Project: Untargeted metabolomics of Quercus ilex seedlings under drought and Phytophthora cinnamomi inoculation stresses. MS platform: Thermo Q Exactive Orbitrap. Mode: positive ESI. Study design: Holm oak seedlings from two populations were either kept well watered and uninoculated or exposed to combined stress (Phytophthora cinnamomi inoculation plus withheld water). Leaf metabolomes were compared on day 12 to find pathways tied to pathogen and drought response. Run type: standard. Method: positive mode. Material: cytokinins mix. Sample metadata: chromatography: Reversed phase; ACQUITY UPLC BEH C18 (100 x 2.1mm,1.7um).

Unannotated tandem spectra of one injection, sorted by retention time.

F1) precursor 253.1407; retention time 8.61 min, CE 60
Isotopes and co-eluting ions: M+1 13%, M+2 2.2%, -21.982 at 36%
mz = [253.1411,197.1171,176.9270,141.0548,123.0437,97.0285,90.9767,67.0546,62.9535,59.9303,57.0702,56.9649]
RelativeIntensity = [100,50,25,35,21,29,24,16,23,19,49,15]

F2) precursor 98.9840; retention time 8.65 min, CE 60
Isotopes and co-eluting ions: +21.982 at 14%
mz = [98.9841,80.9735,62.9630]
RelativeIntensity = [100,2,1]

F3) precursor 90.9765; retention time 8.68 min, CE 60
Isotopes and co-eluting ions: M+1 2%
mz = [59.0493,58.9605]
RelativeIntensity = [100,64]

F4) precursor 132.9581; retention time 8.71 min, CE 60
mz = [123.0138,119.0189,118.9673,105.0032,101.0082,91.0239,86.9926,68.9821,59.9303,56.9423]
RelativeIntensity = [10,34,5,88,7,6,100,43,7,5]

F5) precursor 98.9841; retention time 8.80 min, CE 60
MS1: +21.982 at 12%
mz = [98.9841,80.9735,62.9630]
RelativeIntensity = [100,2,1]

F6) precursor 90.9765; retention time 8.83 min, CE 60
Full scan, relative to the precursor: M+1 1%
mz = [85.0458,85.0392,65.0388,59.0492,58.9607]
RelativeIntensity = [47,47,69,100,85]

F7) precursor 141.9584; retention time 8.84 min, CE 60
mz = [131.9743,128.0191,123.0136,119.0190,118.9674,118.0349,114.0404,113.9634,110.0089,105.0032,101.0080,100.0243,90.9476,86.9926,82.0135,72.9371,68.9821,59.9303,56.9423,55.9346]
RelativeIntensity = [11,66,10,13,10,21,4,20,8,96,6,66,8,100,23,17,46,11,45,6]

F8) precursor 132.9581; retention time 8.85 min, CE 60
mz = [123.0137,119.0189,118.9674,105.0032,101.0083,91.0239,86.9926,68.9821,59.9302,56.9423]
RelativeIntensity = [8,32,5,80,7,6,100,46,7,4]

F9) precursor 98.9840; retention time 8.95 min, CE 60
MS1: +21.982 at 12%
mz = [98.9841,80.9734,62.9629]
RelativeIntensity = [100,2,1]

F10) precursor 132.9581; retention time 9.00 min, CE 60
mz = [123.0137,119.0188,118.9674,105.0032,101.0083,91.0239,86.9926,68.9820,59.9303,56.9422]
RelativeIntensity = [9,34,4,83,7,7,100,47,8,5]

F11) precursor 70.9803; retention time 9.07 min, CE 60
mz = [70.9804,63.5626,56.9649,56.0368]
RelativeIntensity = [96,19,100,22]

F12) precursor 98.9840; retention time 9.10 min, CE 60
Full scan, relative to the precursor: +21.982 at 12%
mz = [98.9841,80.9734,62.9630]
RelativeIntensity = [100,2,1]

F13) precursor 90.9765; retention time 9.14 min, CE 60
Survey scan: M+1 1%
mz = [86.8828,62.9818,59.0493,58.9606]
RelativeIntensity = [43,61,100,51]

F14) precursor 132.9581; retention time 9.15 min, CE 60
mz = [123.0137,119.0189,118.9673,105.0032,101.0083,91.0239,86.9927,68.9821,59.9303,56.9423]
RelativeIntensity = [8,33,4,80,8,5,100,48,6,6]

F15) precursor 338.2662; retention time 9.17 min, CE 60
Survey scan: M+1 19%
mz = [338.2665,249.7892,185.0360,84.9598,60.0808]
RelativeIntensity = [100,2,2,2,2]

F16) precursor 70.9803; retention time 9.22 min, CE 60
mz = [70.9806,64.0390,56.9650]
RelativeIntensity = [55,15,100]

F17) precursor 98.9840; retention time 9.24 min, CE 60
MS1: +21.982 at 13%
mz = [98.9841,80.9735,62.9630]
RelativeIntensity = [100,2,1]

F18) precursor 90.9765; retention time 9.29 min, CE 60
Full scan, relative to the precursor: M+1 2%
mz = [62.9817,59.0493,58.9606]
RelativeIntensity = [100,92,65]

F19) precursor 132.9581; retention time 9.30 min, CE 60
mz = [123.0137,119.0188,118.9672,105.0032,101.0083,91.0239,86.9926,68.9821,59.9303,56.9423]
RelativeIntensity = [9,35,4,79,8,6,100,49,5,6]

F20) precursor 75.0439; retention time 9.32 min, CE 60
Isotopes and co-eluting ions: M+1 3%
mz = [75.0440,71.1028]
RelativeIntensity = [100,1]

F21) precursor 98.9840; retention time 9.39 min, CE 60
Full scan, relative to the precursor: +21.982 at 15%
mz = [98.9841,80.9735,62.9629]
RelativeIntensity = [100,2,1]

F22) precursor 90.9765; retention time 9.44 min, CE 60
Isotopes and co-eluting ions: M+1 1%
mz = [82.0218,65.0387,63.0240,62.9821,59.0492,58.9605,54.0855]
RelativeIntensity = [34,55,31,26,100,47,26]

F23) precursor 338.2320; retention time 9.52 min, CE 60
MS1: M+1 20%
mz = [60.0808]
RelativeIntensity = [100]

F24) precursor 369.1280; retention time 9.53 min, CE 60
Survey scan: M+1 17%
mz = [301.1411,164.9297,90.9766,57.0312]
RelativeIntensity = [100,12,13,4]

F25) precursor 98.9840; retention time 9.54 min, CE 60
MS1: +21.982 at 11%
mz = [98.9841,80.9735,62.9630]
RelativeIntensity = [100,2,1]

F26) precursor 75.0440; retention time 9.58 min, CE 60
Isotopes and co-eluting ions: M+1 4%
mz = [75.0997,75.0440]
RelativeIntensity = [28,100]

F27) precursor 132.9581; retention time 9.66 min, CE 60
mz = [123.0137,119.0189,118.9675,105.0032,101.0083,91.0238,86.9927,73.0133,68.9821,59.9303,56.9423]
RelativeIntensity = [7,31,4,76,8,5,100,3,53,5,4]

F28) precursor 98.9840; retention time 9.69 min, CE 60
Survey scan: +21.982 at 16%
mz = [98.9841,80.9735,62.9630]
RelativeIntensity = [100,2,1]

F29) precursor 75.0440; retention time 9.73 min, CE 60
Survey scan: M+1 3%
mz = [75.0440,54.8937]
RelativeIntensity = [100,1]

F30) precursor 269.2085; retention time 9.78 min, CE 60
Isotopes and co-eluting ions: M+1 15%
mz = [269.2085,102.8811,84.9597,50.9256]
RelativeIntensity = [100,8,16,5]

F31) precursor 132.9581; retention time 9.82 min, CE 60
mz = [123.0138,119.0189,118.9671,105.0033,101.0083,91.0240,86.9927,68.9821,59.9303,56.9423]
RelativeIntensity = [6,30,3,68,8,6,100,51,5,5]

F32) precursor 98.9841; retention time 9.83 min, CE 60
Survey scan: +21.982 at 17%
mz = [98.9841,80.9735,62.9629]
RelativeIntensity = [100,2,1]

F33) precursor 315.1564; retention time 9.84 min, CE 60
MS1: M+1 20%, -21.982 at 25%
mz = [315.1562,263.3120,212.9317,158.0953,102.0912,91.0540,84.9597,59.9024,56.9646]
RelativeIntensity = [100,38,43,42,39,95,65,29,31]

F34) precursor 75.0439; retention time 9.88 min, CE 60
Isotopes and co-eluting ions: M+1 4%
mz = [75.0997,75.0440]
RelativeIntensity = [23,100]

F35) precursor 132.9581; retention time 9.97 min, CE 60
mz = [123.0139,119.0189,118.9674,105.0032,101.0082,91.0240,86.9927,68.9821,59.9303,56.9423]
RelativeIntensity = [9,30,3,71,8,5,100,50,4,5]

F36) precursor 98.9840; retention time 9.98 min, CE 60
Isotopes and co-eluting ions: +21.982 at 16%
mz = [98.9842,80.9735,62.9630]
RelativeIntensity = [100,2,1]

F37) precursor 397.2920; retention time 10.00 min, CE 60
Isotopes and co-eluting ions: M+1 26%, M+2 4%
mz = [397.2921,91.0541,63.0691,56.9650,52.0275]
RelativeIntensity = [100,2,1,1,1]

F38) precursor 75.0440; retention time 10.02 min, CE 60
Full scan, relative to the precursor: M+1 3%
mz = [75.0997,75.0440]
RelativeIntensity = [21,100]

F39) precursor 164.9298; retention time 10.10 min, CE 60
mz = [164.9297,150.9687,137.0294,136.9530,133.0344,123.0137,122.9737,119.0188,118.9425,105.0032,104.9632,101.0082,91.0239,90.9476,88.9683,86.9926,74.9527,72.9370,68.9820,62.9817,56.9423,55.9345]
RelativeIntensity = [5,4,23,6,7,8,11,90,8,83,31,14,6,14,5,100,6,15,45,4,38,4]

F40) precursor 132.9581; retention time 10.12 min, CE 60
mz = [123.0137,119.0189,105.0032,101.0083,91.0239,86.9927,68.9821,59.9303]
RelativeIntensity = [7,34,68,9,5,100,51,4]

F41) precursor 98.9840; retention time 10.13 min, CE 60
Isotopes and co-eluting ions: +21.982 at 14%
mz = [98.9841,80.9735,62.9630]
RelativeIntensity = [100,2,1]

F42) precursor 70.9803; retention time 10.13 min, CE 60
mz = [70.9808,63.9857,60.5540,56.9648,54.7773,50.4359]
RelativeIntensity = [68,19,20,100,19,20]

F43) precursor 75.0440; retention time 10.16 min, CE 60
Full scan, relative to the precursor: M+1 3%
mz = [75.0997,75.0440]
RelativeIntensity = [18,100]

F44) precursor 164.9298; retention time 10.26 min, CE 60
mz = [164.9298,150.9686,137.0294,136.9530,133.0344,123.0136,122.9737,119.0188,118.9425,105.0032,104.9632,101.0082,91.0238,90.9475,88.9683,86.9926,74.9526,72.9370,68.9820,62.9816,56.9423,55.9344]
RelativeIntensity = [4,3,23,5,7,9,9,85,8,82,29,14,6,13,4,100,5,15,46,5,37,4]

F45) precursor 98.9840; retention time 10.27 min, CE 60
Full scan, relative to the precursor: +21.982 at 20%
mz = [98.9841,80.9735,62.9630]
RelativeIntensity = [100,2,1]

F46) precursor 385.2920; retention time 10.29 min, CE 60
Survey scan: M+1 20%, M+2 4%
mz = [385.2924,96.3225,91.4477]
RelativeIntensity = [100,2,2]

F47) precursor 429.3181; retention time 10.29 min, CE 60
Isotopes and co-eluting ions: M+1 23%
mz = [429.3184,311.2935,261.1299]
RelativeIntensity = [100,1,1]

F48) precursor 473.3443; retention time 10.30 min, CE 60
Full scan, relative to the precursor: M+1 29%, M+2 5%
mz = [473.3446,452.5324,369.4332,118.3351,52.5940,52.5912]
RelativeIntensity = [100,1,1,2,3,2]

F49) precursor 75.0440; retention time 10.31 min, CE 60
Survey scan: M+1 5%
mz = [75.0997,75.0440]
RelativeIntensity = [19,100]

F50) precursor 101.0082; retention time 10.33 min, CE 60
mz = [69.0698,59.0492]
RelativeIntensity = [18,100]

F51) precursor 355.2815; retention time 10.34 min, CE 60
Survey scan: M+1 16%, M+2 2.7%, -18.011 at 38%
mz = [355.2816,296.2977,166.1310,131.8698,90.9474]
RelativeIntensity = [100,3,1,1,1]

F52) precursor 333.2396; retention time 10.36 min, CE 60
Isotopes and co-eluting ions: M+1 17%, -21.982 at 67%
mz = [333.2403,301.1422,91.0540,84.9597,78.0775,57.0701,56.9650]
RelativeIntensity = [100,16,6,11,5,12,5]

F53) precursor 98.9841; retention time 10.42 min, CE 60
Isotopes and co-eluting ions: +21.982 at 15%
mz = [98.9841,80.9735,62.9630]
RelativeIntensity = [100,2,1]

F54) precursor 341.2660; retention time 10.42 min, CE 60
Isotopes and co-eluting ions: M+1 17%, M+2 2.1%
mz = [341.2661,156.9666,91.4464,90.9767,85.3160]
RelativeIntensity = [100,1,1,1,1]

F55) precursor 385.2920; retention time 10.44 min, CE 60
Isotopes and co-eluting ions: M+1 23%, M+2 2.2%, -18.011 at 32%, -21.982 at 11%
mz = [385.2924,270.4037,91.4487,50.0207]
RelativeIntensity = [100,1,1,1]

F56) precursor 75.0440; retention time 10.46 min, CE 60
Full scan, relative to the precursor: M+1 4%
mz = [75.0997,75.0440]
RelativeIntensity = [16,100]

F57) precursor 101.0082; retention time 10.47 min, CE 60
mz = [69.0698,59.0492]
RelativeIntensity = [19,100]

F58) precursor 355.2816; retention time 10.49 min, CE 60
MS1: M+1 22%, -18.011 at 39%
mz = [355.2817,91.4499,88.8198]
RelativeIntensity = [100,1,1]

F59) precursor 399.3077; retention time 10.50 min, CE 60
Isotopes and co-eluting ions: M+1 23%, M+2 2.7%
mz = [399.3081,99.8262]
RelativeIntensity = [100,2]

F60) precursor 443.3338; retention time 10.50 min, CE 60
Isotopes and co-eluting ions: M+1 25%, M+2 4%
mz = [443.3343,261.1303]
RelativeIntensity = [100,1]

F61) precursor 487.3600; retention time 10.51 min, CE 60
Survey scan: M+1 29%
mz = [487.3604,121.8388,90.9762]
RelativeIntensity = [100,2,1]

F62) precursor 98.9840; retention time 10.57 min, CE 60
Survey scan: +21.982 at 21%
mz = [98.9841,80.9735,62.9631]
RelativeIntensity = [100,2,1]

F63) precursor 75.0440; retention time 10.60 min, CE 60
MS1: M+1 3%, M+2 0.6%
mz = [75.0997,75.0440]
RelativeIntensity = [19,100]
